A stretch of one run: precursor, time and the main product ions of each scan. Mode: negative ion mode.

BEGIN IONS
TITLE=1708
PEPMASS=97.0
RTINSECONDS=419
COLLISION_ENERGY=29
52.8 44
96.7 999
END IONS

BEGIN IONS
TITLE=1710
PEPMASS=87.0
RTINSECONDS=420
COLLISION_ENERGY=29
85.8 125
86.7 999
END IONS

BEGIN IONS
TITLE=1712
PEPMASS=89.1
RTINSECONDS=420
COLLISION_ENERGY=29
71.0 2
74.9 1
88.7 999
END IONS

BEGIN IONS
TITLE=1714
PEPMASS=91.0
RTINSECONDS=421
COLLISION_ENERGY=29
61.1 1
72.9 2
90.7 999
END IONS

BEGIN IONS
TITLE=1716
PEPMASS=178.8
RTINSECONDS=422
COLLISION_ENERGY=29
86.8 21
118.7 46
133.6 22
134.8 999
143.0 56
161.0 130
164.0 22
179.0 38
END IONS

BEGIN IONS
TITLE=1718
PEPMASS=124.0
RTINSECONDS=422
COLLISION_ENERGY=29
61.6 999
79.0 167
79.8 719
103.9 44
104.8 65
105.7 55
123.9 365
END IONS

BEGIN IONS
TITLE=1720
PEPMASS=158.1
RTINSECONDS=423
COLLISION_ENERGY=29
111.9 15
112.9 33
115.9 5
138.9 22
158.0 999
END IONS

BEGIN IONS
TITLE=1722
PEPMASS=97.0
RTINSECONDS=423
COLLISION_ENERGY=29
52.7 30
96.7 999
END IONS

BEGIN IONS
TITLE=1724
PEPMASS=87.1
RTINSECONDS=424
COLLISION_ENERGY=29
58.9 1
86.7 999
END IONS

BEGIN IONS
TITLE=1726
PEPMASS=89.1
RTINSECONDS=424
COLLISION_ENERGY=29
70.9 4
88.8 999
END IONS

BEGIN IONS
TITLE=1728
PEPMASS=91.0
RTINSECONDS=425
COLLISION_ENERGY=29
70.9 3
90.9 999
END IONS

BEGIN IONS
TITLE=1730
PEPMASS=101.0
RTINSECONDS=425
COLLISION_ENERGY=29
58.9 2
72.8 12
81.8 31
82.9 6
100.8 999
END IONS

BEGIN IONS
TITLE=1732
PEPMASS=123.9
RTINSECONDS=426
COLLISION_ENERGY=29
59.7 38
61.8 999
78.9 158
79.7 602
91.8 28
104.8 108
123.9 350
END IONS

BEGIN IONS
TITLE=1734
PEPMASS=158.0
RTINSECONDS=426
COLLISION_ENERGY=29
111.9 26
112.9 17
128.9 6
138.9 22
140.0 8
140.9 6
158.1 999
END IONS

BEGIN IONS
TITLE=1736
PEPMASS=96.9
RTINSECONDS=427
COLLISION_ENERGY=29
52.7 28
96.8 999
END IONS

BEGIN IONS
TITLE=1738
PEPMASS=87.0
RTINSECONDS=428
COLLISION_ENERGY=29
85.9 147
86.8 999
END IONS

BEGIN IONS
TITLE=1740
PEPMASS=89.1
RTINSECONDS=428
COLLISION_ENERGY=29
70.9 999
END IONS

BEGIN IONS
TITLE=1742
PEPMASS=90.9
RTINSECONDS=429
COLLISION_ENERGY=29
89.8 53
90.6 999
END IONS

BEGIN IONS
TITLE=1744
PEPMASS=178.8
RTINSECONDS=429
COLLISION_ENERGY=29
88.7 26
118.9 29
134.2 98
134.9 999
142.6 56
160.3 25
161.0 148
178.8 41
END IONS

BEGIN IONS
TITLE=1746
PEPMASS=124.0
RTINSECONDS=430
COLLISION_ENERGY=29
60.1 20
61.7 999
79.1 109
79.7 762
91.9 47
96.9 33
103.7 44
104.9 92
123.9 308
END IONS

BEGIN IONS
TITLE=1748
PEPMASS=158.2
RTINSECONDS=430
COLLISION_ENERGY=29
96.9 7
111.9 13
113.0 33
129.0 10
129.9 5
139.0 21
139.9 7
158.0 999
END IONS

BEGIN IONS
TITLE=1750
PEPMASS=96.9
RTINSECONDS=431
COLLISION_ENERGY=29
52.7 32
96.7 999
END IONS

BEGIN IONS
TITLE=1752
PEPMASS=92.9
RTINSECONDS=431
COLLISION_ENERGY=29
72.9 4
92.7 999
END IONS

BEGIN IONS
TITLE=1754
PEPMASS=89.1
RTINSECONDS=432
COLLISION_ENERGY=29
87.8 79
88.9 999
END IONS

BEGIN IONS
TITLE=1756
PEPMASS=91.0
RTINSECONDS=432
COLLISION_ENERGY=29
59.0 1
60.9 1
89.1 4
90.7 999
END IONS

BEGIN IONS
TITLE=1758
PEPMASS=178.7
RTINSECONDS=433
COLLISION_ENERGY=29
88.6 26
134.8 999
142.9 42
150.1 20
160.9 166
END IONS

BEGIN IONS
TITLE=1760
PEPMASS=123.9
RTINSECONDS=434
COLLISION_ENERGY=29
59.8 31
61.7 999
79.0 121
79.8 551
103.8 71
104.8 71
123.9 573
END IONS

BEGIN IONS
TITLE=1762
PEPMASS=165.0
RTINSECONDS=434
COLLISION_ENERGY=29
60.8 82
73.9 257
74.8 240
100.8 127
101.8 770
102.8 248
118.8 88
119.8 104
120.8 872
131.7 103
132.9 218
133.9 97
134.9 93
135.9 212
136.9 999
146.8 324
148.8 513
164.9 318
END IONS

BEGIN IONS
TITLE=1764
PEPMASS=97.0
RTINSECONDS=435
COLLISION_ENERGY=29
52.7 47
96.7 999
END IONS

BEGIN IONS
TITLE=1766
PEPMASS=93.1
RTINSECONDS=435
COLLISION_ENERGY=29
73.0 2
74.0 1
92.8 999
END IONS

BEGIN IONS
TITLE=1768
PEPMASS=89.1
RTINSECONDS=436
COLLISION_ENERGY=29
70.9 999
END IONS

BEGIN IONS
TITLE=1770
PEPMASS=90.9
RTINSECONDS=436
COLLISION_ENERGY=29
89.7 75
90.7 999
END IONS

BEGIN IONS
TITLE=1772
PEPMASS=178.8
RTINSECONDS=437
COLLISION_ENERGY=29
88.8 37
118.9 29
133.0 22
134.8 999
142.9 42
160.8 194
END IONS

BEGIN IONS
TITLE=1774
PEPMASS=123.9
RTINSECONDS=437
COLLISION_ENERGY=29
61.8 926
79.6 999
91.9 65
94.0 24
104.8 121
105.7 34
123.9 354
END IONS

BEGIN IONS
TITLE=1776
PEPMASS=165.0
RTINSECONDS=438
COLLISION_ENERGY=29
73.8 275
74.9 363
86.8 134
100.6 162
101.8 958
102.8 167
118.0 115
119.9 147
120.9 700
121.7 129
132.8 247
134.0 110
135.7 173
136.9 999
147.0 444
148.3 134
148.9 659
165.1 330
END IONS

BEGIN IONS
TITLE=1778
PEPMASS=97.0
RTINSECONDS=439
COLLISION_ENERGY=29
52.7 28
96.8 999
END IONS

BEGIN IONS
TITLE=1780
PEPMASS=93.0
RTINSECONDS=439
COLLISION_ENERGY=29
91.7 56
92.7 999
END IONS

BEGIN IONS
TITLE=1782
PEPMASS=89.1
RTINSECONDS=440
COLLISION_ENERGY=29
70.9 3
88.8 999
END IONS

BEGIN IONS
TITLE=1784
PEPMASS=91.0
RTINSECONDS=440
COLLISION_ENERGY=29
72.9 1
90.8 999
END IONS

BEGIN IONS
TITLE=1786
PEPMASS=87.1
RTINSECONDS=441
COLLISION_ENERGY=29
86.6 999
END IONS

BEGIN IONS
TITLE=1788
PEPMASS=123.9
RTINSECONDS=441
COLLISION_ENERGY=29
61.8 999
78.7 78
79.7 835
104.0 45
105.0 54
123.9 471
END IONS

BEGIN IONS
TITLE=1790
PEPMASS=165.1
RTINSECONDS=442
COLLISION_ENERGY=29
60.7 132
73.8 326
74.7 208
86.8 133
92.8 121
100.7 154
101.8 974
102.8 221
120.8 728
132.9 202
134.0 120
135.8 345
136.8 999
147.0 252
148.1 114
149.0 659
149.8 107
165.0 334
END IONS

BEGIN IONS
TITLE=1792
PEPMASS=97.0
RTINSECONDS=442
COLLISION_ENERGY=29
52.9 28
96.8 999
END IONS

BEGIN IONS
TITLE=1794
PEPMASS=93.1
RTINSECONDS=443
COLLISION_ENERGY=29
72.9 2
73.9 5
92.8 999
END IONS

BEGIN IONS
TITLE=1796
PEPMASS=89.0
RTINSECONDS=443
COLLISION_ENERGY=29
87.9 107
88.8 999
END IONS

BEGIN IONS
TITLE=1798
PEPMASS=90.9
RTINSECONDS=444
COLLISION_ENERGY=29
70.9 1
75.9 1
90.7 999
END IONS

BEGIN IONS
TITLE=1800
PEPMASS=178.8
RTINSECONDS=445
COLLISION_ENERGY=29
86.8 25
88.8 89
106.8 29
118.9 34
134.2 104
134.8 999
142.9 94
149.7 25
161.0 295
END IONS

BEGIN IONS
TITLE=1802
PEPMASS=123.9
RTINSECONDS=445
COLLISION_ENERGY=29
59.8 49
61.7 999
78.1 22
79.0 82
79.7 725
91.5 24
103.9 54
104.9 102
123.9 350
END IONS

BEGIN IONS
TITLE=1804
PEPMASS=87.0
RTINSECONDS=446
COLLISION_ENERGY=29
85.9 148
86.8 999
END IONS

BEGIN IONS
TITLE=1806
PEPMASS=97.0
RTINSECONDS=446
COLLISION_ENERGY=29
52.7 24
96.7 999
END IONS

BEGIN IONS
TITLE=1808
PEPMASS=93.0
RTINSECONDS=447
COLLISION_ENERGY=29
91.8 53
92.7 999
END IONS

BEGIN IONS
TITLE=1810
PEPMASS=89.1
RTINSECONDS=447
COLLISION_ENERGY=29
88.7 999
END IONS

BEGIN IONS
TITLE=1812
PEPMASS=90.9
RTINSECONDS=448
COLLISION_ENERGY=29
89.8 79
90.7 999
END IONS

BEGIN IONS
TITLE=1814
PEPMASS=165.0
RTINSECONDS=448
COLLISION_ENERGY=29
73.6 219
74.7 264
86.9 151
92.8 133
100.9 162
101.9 931
102.9 131
118.8 116
120.3 145
120.9 608
133.0 224
133.8 157
136.0 257
136.9 999
137.9 110
146.9 219
148.8 678
165.0 267
END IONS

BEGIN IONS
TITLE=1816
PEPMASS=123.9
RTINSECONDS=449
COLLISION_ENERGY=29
59.8 29
61.7 999
78.8 126
79.8 629
92.8 31
103.9 57
104.8 88
105.7 21
123.7 280
END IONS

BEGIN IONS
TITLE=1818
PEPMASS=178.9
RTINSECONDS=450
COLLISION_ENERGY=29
86.8 25
88.9 59
119.0 40
132.9 28
134.8 999
142.6 54
149.0 21
150.0 21
151.1 21
160.7 289
179.0 42
END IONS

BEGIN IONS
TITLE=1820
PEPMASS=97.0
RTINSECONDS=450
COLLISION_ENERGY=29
52.7 36
96.7 999
END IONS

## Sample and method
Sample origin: Nicotiana tabacum
Preparation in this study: Lyophilized leaf (6 mg) extracted in methanol with recovery standards on a MicroLab STAR system; split for LC and GC. LC-MS on Thermo LTQ in positive and negative ion modes.
Sample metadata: strain: White Burley; method: LC-MS negative ion mode, Thermo LTQ; material: leaf
Study: M-CMV infected Nicotiana tabacum
